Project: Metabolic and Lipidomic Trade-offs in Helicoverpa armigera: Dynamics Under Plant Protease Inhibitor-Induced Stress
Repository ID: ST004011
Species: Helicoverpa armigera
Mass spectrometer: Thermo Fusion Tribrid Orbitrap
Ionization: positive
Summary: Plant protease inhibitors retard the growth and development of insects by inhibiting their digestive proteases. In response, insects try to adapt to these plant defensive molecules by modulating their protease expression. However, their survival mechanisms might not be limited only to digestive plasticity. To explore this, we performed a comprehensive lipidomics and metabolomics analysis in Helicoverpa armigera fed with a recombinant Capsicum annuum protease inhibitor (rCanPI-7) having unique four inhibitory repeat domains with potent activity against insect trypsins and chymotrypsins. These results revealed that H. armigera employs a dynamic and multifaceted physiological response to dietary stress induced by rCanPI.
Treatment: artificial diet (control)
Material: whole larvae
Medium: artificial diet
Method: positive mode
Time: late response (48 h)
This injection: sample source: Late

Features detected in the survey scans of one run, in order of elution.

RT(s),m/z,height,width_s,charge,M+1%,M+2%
417,968.7033,4.5e4,27,1,52,-
417,598.3950,4.4e4,11,-,-,-
417,571.3583,4.3e4,15,-,-,-
417,1008.6594,4.2e4,20,1,77,-
417,301.2159,3.9e4,56,-,-,-
419,426.4666,2.1e5,15,1,31,-
419,628.5148,8.5e4,36,1,57,-
419,226.9513,8.2e4,75,-,-,-
419,634.8760,5.0e4,55,-,-,-
419,356.9091,3.7e4,71,-,-,-
421,428.3191,4.7e4,24,-,-,-
421,682.5254,4.1e4,47,-,-,-
423,384.3469,6.7e5,74,1,25,-
423,654.4939,3.9e5,31,1,44,8
423,457.2862,1.9e5,11,1,31,-
423,894.5726,8.8e4,11,1,51,-
423,510.3554,8.3e4,16,-,-,-
423,556.5300,7.4e4,40,-,-,-
423,488.8723,6.3e4,71,-,-,-
423,899.5281,5.2e4,11,-,-,-
423,530.4199,3.8e4,9,-,-,-
425,552.4021,6.2e5,16,1,34,7
425,952.7082,4.5e4,40,1,63,-
425,421.2879,4.1e4,11,-,-,-
426,609.4918,1.4e5,33,-,-,-
426,611.4882,3.8e4,34,-,-,-
428,838.5566,8.9e5,11,1,49,14
428,574.3840,3.9e5,13,1,30,-
428,365.3410,2.1e5,13,1,31,-
428,878.5776,1.7e5,13,1,60,-
428,643.4544,1.4e5,33,1,50,-
428,405.3337,1.3e5,13,1,32,-
428,834.5257,1.1e5,29,-,-,-
428,883.5330,9.8e4,9,1,55,-
428,659.4495,9.1e4,25,1,44,-
428,578.4180,6.2e4,34,1,44,-
428,589.4456,5.9e4,54,1,34,-
428,538.3866,5.6e4,16,-,-,-
428,423.4307,4.6e4,13,-,-,-
428,753.5121,4.4e4,22,-,-,-
428,938.7294,3.9e4,47,1,75,-
428,747.5916,3.9e4,31,-,-,-
428,748.5553,3.8e4,22,-,-,-
428,532.2258,3.7e4,13,-,-,-
430,507.3054,3.0e5,9,-,-,-
430,962.6329,1.8e5,33,1,63,-
430,577.4827,1.5e5,33,1,52,-
430,461.3734,1.5e5,9,-,-,-
430,311.1850,1.3e5,53,-,-,-
430,365.1051,1.3e5,27,-,-,-
430,779.5276,1.3e5,11,1,46,-
430,554.5141,1.3e5,15,1,40,-
430,544.3375,1.1e5,25,-,-,-
430,607.4562,1.0e5,33,-,-,-
430,806.5685,9.1e4,11,-,-,-
430,774.5283,8.9e4,18,-,-,-
430,329.3198,8.6e4,11,-,-,-
430,804.5517,8.6e4,25,1,57,-
430,642.4939,7.8e4,31,-,-,-
430,434.3487,7.0e4,9,-,-,-
430,697.5361,6.3e4,13,-,-,-
430,422.3029,6.3e4,62,-,-,-
430,652.4577,6.1e4,16,-,-,-
430,808.5827,5.8e4,24,-,-,-
430,984.6148,5.2e4,24,1,59,-
430,261.1306,4.7e4,22,-,-,-
430,639.4570,4.6e4,9,-,-,-
430,801.5098,4.1e4,13,-,-,-
430,467.1019,4.0e4,34,-,-,-
430,422.3240,3.7e4,9,-,-,-
430,255.2105,3.6e4,11,-,-,-
430,605.4398,3.6e4,24,-,-,-
432,374.3414,5.4e5,13,1,27,-
432,629.4386,3.6e5,15,1,41,-
432,456.4262,2.4e5,11,-,-,-
432,617.4755,1.8e5,15,1,47,-
432,310.3101,1.5e5,16,1,24,-
432,271.2418,1.4e5,13,-,-,-
432,257.2261,1.4e5,13,1,17,-
432,651.4208,1.4e5,11,1,46,-
432,299.2730,1.3e5,11,1,29,-
432,633.4707,1.3e5,29,1,41,-
432,441.4774,1.2e5,18,1,40,-
432,283.2417,1.0e5,13,-,-,-
432,780.5524,9.5e4,25,-,-,-
432,275.2366,8.6e4,11,-,-,-
432,657.4122,6.6e4,27,-,-,-
432,659.4816,6.2e4,11,2,67,-
432,679.5263,6.1e4,20,-,-,-
432,971.5861,6.0e4,7,-,-,-
432,456.4114,6.0e4,11,-,-,-
432,269.2261,5.4e4,11,-,-,-
432,301.2523,5.3e4,11,-,-,-
432,781.5414,5.2e4,9,-,-,-
432,356.3520,4.9e4,22,-,-,-
432,645.4128,4.6e4,9,-,-,-
432,597.5088,4.5e4,18,-,-,-
432,621.4725,4.3e4,51,-,-,-
432,313.2885,4.3e4,11,-,-,-
432,327.3042,4.1e4,7,-,-,-
